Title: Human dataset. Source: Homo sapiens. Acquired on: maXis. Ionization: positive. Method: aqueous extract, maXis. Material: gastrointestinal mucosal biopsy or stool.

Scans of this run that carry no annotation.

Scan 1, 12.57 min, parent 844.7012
844.703	404
403.357	304
301.283	229
285.289	239
257.254	999
213.228	339
197.235	409
184.080	336
177.117	511
175.143	338
169.203	414
135.102	202
131.111	372
117.094	426

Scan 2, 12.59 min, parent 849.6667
849.668	999
847.669	11
845.710	12
519.291	17
404.359	11
397.172	12
285.281	12
259.113	11
257.257	14
186.078	12
184.083	27
177.119	12
175.150	15
169.034	11

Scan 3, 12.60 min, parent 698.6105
373.356	119
363.268	115
361.341	217
360.339	999
315.305	418
285.298	239
258.265	131
257.261	520
250.766	109
197.232	117
175.139	151
169.204	202
131.111	236
111.123	150

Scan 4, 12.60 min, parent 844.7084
844.712	624
519.464	189
461.401	196
403.353	196
301.283	465
285.289	301
258.263	238
257.260	999
213.231	242
185.096	189
177.120	385
161.124	208
131.115	254
113.135	284

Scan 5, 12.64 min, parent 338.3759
338.376	697
321.346	499
303.335	514
184.187	469
177.179	386
149.147	735
135.129	999
128.118	452
121.113	822
114.103	456
111.090	375
109.111	473
107.095	531
100.085	503

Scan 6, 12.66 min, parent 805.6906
805.695	999
792.344	26
684.057	27
509.358	23
390.799	23
251.214	41
241.288	25
240.903	25
213.249	29
184.098	49
181.153	25
178.153	27
177.138	41
135.119	25

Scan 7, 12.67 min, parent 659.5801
659.585	999
657.554	43
657.044	43
617.253	49
414.758	40
412.005	36
376.938	36
373.288	46
321.277	79
301.191	40
291.280	41
231.061	43
195.041	39
162.931	38

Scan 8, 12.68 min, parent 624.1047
624.106	43
622.100	999
558.085	66
540.069	189
478.045	74
476.051	48
394.016	42

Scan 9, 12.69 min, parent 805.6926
805.693	999
802.690	15
712.425	13
701.521	14
486.865	13
353.064	13
314.348	13
301.289	14
284.034	16
225.012	13
214.246	23
204.103	24
184.088	17
169.045	15

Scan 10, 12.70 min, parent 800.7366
475.452	286
359.355	265
329.340	290
302.309	307
301.307	899
257.275	505
213.246	999
191.147	344
184.096	453
175.152	294
169.214	557
155.203	252
133.102	267
117.104	294

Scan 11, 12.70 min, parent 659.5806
659.577	999
657.547	36
656.526	55
616.283	50
389.958	39
360.362	35
334.002	46
329.282	51
321.278	57
319.181	36
291.927	38
199.107	39
138.076	41
135.117	40

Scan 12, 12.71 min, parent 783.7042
359.346	74
342.043	74
329.341	81
301.309	97
285.313	103
214.251	72
185.091	70
184.094	999
175.153	81
169.214	246
141.175	61
127.158	71
109.109	58
97.112	93

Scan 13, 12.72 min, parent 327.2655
327.266	999
325.246	155
285.304	140
271.246	115
263.942	157
252.946	124
221.173	119
216.917	185
196.089	115
171.136	138
165.135	108
131.130	112
114.107	114
97.110	120

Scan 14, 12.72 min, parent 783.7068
329.338	65
301.306	208
257.270	60
214.246	79
213.247	84
185.098	99
184.094	999
177.136	71
175.153	65
169.211	121
131.118	72
125.012	130
117.109	100
99.128	92

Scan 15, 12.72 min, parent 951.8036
951.798	999
950.269	28
947.844	33
615.623	28
257.281	32
251.217	28
213.245	29
202.091	30
197.251	28
177.131	38
175.159	27
156.107	28
132.081	27
117.103	35

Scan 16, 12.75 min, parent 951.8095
951.808	999
781.751	33
562.966	34
536.236	33
529.459	32
478.511	36
475.331	46
433.378	33
416.313	40
409.386	33
341.932	36
214.247	33
204.113	57
134.996	38

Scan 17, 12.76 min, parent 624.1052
622.106	999
558.084	57
540.074	210
478.048	73
476.054	55
456.043	46
416.022	44
394.019	45

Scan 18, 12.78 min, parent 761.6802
761.678	999
185.101	73
184.098	984
147.120	52
125.016	59

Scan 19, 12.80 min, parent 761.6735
761.673	986
185.100	65
184.097	999
125.018	46

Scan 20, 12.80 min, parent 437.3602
393.344	72
354.809	59
305.228	65
302.978	59
289.323	64
209.098	63
170.050	93
169.048	999
141.995	75
113.153	65
113.073	59
113.014	893
109.116	115
108.106	62

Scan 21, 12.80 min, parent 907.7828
907.785	999
903.837	30
863.549	23
788.467	22
737.204	24
549.397	25
377.368	25
365.352	22
258.275	27
257.285	36
246.932	23
176.160	22
166.108	27
131.092	25

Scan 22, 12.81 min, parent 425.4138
425.415	999
395.278	125
271.142	111
217.069	132
205.041	152
191.027	156
189.030	135
185.036	216
175.014	153
159.019	119
144.026	124
143.037	117
116.998	109
113.012	210

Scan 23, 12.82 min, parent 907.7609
907.760	999
776.387	20
560.434	18
491.556	23
325.040	19
306.020	23
285.311	25
283.081	19
198.987	19
184.090	20
177.135	24
169.041	25
155.029	18
104.117	19

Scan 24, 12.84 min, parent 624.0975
624.099	42
622.095	999
558.075	51
540.062	168
478.040	65
476.044	47

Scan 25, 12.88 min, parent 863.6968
863.699	999
847.627	46
604.554	44
549.327	44
542.529	45
511.243	42
444.843	37
417.691	36
397.201	38
330.315	50
285.031	44
266.006	38
213.243	36
204.106	39

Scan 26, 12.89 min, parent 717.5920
717.594	999
628.954	33
615.507	30
609.647	31
538.549	41
506.526	59
407.159	36
325.230	31
283.299	30
264.287	37
248.749	31
184.892	31
184.087	138
124.093	31

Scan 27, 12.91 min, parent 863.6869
863.685	999
861.974	32
666.501	38
659.613	30
577.542	29
386.159	33
383.838	29
330.317	29
302.304	47
301.158	29
284.041	33
264.294	40
204.106	33
184.076	48

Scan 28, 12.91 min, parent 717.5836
717.583	999
551.966	35
506.539	60
461.916	41
445.530	39
336.208	36
282.297	54
264.915	34
264.285	101
253.283	39
252.291	48
203.018	34
185.084	54
184.083	119

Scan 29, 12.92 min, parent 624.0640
622.061	999
558.044	60
540.032	162
478.014	64
476.019	47
393.991	42

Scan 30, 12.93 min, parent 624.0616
622.058	999
558.045	52
540.030	160
478.012	64
393.988	41

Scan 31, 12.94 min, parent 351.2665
310.189	127
287.265	132
265.292	175
264.280	735
256.288	123
187.158	130
185.080	173
184.083	999
173.101	130
166.101	123
125.008	147
104.113	182
98.989	147
98.967	134

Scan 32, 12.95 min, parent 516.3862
516.390	999
514.446	206
513.434	276
513.419	134
475.257	144
459.320	136
439.682	169
403.225	154
363.188	225
333.211	181
239.174	132
229.014	146
196.984	140
113.006	165

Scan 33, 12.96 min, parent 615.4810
615.481	999
557.173	50
455.987	66
385.738	40
352.968	42
339.254	54
302.151	44
233.164	46
231.092	40
217.885	49
215.133	48
177.163	46
167.141	45
126.058	40

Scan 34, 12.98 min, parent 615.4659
615.471	999
612.394	35
611.923	40
559.175	32
502.530	31
429.164	37
405.052	33
399.300	37
392.745	32
339.173	32
338.368	32
284.831	37
249.065	31
126.046	31

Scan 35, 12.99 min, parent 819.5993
819.598	999
634.546	71
581.557	44
462.465	60
450.755	45
387.872	46
276.139	45
252.190	48
232.937	45
184.067	196
177.119	49
162.903	44
145.823	49
117.093	46

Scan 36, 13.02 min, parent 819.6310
819.635	999
816.789	46
600.698	55
562.284	39
431.196	41
399.967	41
267.014	59
208.130	41
185.076	63
184.075	87
175.137	42
149.136	47
132.119	41
118.121	42

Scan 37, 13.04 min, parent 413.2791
413.277	999
411.499	155
410.497	195
395.301	129
337.274	135
302.156	202
301.193	113
301.150	551
299.170	116
190.022	167
189.021	288
171.010	136
140.079	126
119.094	151

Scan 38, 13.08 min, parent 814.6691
812.622	118
811.603	96
633.597	135
630.553	116
627.534	105
373.335	92
316.302	162
315.299	217
257.254	209
233.128	101
225.122	91
184.113	111
184.077	999
110.112	99

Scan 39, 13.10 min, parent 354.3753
354.376	999
311.171	71
295.196	70
285.309	84
285.287	72
284.297	373
265.275	79
264.269	291
256.263	74
184.074	320
146.959	79
125.001	186
102.092	71
94.119	69

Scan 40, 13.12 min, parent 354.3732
354.374	999
352.782	79
285.303	202
284.290	217
271.199	75
265.279	107
264.270	142
229.991	79
205.118	75
184.072	177
172.091	82
170.065	82
124.999	75
109.099	72

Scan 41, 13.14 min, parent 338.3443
338.346	770
322.312	675
292.199	426
283.177	414
184.176	636
143.006	414
142.123	401
135.118	713
121.100	420
114.096	433
107.087	999
105.066	401
97.097	414
91.056	471

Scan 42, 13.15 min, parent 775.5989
775.589	999
773.423	84
478.720	99
383.269	88
372.826	128
340.293	87
338.348	91
301.155	84
258.955	84
247.240	90
195.151	86
185.079	135
184.076	733
118.094	84

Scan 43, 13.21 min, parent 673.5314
673.532	999
634.224	64
475.127	69
382.347	54
342.789	62
313.294	70
286.831	53
282.285	121
264.263	54
252.281	59
203.190	55
184.072	55
119.093	75
115.129	54

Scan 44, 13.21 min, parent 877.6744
877.676	999
874.716	63
690.635	61
305.982	77
303.998	69
285.010	90
284.822	61
284.005	61
283.023	59
250.007	59
198.231	65
184.071	59
168.039	66
155.184	62

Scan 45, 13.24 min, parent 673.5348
673.535	999
670.194	100
630.493	107
377.221	105
321.251	100
313.313	116
285.300	98
282.291	150
262.958	97
262.265	100
163.155	108
133.088	137
115.074	110
104.108	165

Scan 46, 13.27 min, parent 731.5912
731.584	377
594.559	53
591.543	78
489.804	50
487.335	49
339.304	53
239.881	47
221.075	58
185.082	76
184.079	999
151.154	47
111.122	47
109.098	48
70.032	48

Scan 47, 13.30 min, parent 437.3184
298.358	59
266.290	91
215.259	65
213.246	58
209.052	99
205.061	60
193.045	61
169.031	999
149.027	158
140.048	73
131.083	59
114.006	60
113.003	551
67.012	74

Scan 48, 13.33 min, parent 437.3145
287.178	85
271.331	78
259.208	84
242.285	99
219.208	78
170.039	82
169.029	999
168.991	95
149.028	83
121.101	79
114.009	86
113.003	716
110.105	120
94.994	80

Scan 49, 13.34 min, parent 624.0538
624.050	42
622.047	999
558.035	50
540.023	170
478.005	63
476.009	44
456.003	45

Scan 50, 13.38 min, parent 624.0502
624.052	41
622.045	999
558.029	44
540.020	153
478.004	63
476.004	47
455.998	43
393.980	51

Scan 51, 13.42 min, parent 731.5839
731.589	638
728.492	115
466.359	78
351.265	73
339.877	75
256.274	70
185.081	99
184.078	999
183.908	90
182.201	82
166.075	73
125.005	114
119.083	69
109.106	89

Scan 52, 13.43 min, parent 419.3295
417.370	115
416.431	99
283.276	97
280.220	99
265.093	97
225.112	114
208.086	102
201.021	115
158.967	104
150.029	155
149.026	999
144.066	125
111.123	107
48.007	125

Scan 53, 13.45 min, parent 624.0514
624.050	41
622.046	999
558.030	65
540.019	166
478.002	81
476.005	46

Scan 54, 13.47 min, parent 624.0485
622.045	999
558.031	56
540.021	143
478.003	54
393.980	42

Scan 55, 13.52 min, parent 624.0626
622.057	999
558.044	66
540.028	170
478.009	61
476.017	44
456.008	44
393.990	48

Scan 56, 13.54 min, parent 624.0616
624.065	42
622.057	999
558.043	70
540.030	187
478.012	77
476.015	44
456.008	44
415.990	43
393.989	51

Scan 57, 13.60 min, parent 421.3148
421.314	999
419.357	85
419.175	77
366.256	158
365.253	638
322.148	96
321.143	121
292.309	80
253.113	86
249.129	75
207.189	89
164.139	72
149.024	206
135.130	95

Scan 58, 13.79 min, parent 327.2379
327.237	999
325.329	129
325.210	243
289.218	125
261.901	149
253.215	161
230.874	121
214.185	125
213.897	190
199.114	127
197.089	118
170.876	118
138.859	131
98.987	133

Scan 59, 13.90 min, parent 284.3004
284.304	661
269.222	610
245.196	698
222.870	676
216.152	838
215.893	757
204.867	632
203.140	852
201.129	999
192.873	750
185.135	808
159.117	830
157.094	757
109.102	661

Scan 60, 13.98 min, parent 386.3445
386.342	999
370.332	151
370.303	119
354.219	129
338.340	119
313.206	115
263.073	133
216.136	111
205.196	113
149.134	123
149.095	127
137.069	135
97.103	123
95.087	113

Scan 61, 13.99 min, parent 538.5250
283.280	77
282.281	192
265.274	160
264.270	999
253.274	86
252.270	171

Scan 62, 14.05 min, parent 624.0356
622.031	999
558.016	55
540.006	140
477.990	63
475.995	45
393.971	42

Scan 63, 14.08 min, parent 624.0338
622.027	999
558.015	63
540.006	176
477.989	77
475.992	41
455.985	44
393.970	40
331.953	51

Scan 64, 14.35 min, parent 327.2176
327.216	999
325.197	210
284.285	186
283.192	141
283.152	141
255.165	143
239.153	221
233.890	165
230.856	251
223.116	145
215.125	175
202.850	141
181.953	150
135.110	145

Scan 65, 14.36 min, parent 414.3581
414.358	999
398.257	68
397.277	63
299.028	59
246.171	51
244.163	59
217.185	54
203.049	51
158.985	51
148.112	58
145.089	51
119.083	60
113.101	55
95.055	76

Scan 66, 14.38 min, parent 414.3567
414.361	999
412.283	72
395.270	100
387.197	74
379.174	69
358.305	68
349.307	81
349.161	69
282.273	72
227.038	94
220.786	76
203.023	68
195.093	68
184.183	82

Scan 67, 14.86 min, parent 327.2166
327.218	999
325.205	182
266.165	146
248.901	122
235.880	201
233.896	251
230.855	184
222.844	137
215.880	201
213.125	127
209.100	144
195.131	161
158.965	188
107.039	118

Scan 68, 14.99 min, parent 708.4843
705.462	91
665.436	225
664.427	456
663.423	928
609.369	129
608.368	394
607.367	999
553.310	109
552.312	415
551.307	822
496.251	306
495.248	801
441.185	87
439.183	202

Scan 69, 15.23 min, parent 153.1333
153.133	999
148.856	78
139.105	94
125.105	66
116.968	94
111.085	91
107.054	50
98.079	111
97.075	100
96.078	105

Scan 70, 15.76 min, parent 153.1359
153.135	999
151.128	68
138.115	64
137.107	85
126.105	65
125.105	113
124.097	117
123.089	77
121.084	71
112.096	91
111.099	67
111.085	114
98.080	104
96.081	90

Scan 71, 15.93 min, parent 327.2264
327.224	999
283.062	100
282.156	99
262.900	205
251.905	108
230.871	149
222.863	99
217.938	91
215.895	152
212.880	114
192.075	105
158.960	155
149.021	100
118.968	92

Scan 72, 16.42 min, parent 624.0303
622.029	999
558.016	70
540.006	160
477.990	64
393.969	48

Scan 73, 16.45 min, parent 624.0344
622.029	999
558.015	71
540.005	157
477.989	83
475.994	42
455.987	46
393.972	50

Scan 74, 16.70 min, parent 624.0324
622.029	999
558.015	43
540.005	124
477.990	51
393.971	47

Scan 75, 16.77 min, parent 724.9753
713.953	214
711.956	238
705.979	110
703.959	244
702.968	127
701.960	999
683.941	250
682.959	120
681.945	163
664.945	99
637.947	144
582.007	135
526.775	101
185.067	107

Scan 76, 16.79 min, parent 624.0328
622.028	999
558.016	46
540.006	132
477.989	52

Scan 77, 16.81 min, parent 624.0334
622.029	999
558.015	47
540.004	126
477.988	62

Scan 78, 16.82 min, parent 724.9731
711.945	105
704.999	142
703.953	498
702.973	122
702.941	174
701.962	999
685.916	118
683.955	153
681.979	139
681.942	112
663.934	153
631.880	102
586.077	102
431.106	107

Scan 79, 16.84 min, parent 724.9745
724.966	108
711.955	196
704.950	97
703.946	487
702.961	337
701.958	999
683.934	303
681.967	258
663.941	114
629.384	92
622.090	92
622.036	124
602.007	106
457.239	103

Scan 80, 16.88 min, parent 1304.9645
1304.979	152
713.971	158
711.956	195
705.946	53
704.954	67
703.958	428
702.961	114
702.085	74
701.957	999
685.946	102
684.972	73
683.935	95
622.039	58
246.800	57

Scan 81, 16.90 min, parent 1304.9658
1304.984	203
1152.594	60
724.988	58
713.973	60
713.940	60
711.954	133
704.962	130
703.958	440
702.960	338
701.957	999
692.938	55
685.946	140
683.945	183
363.781	58
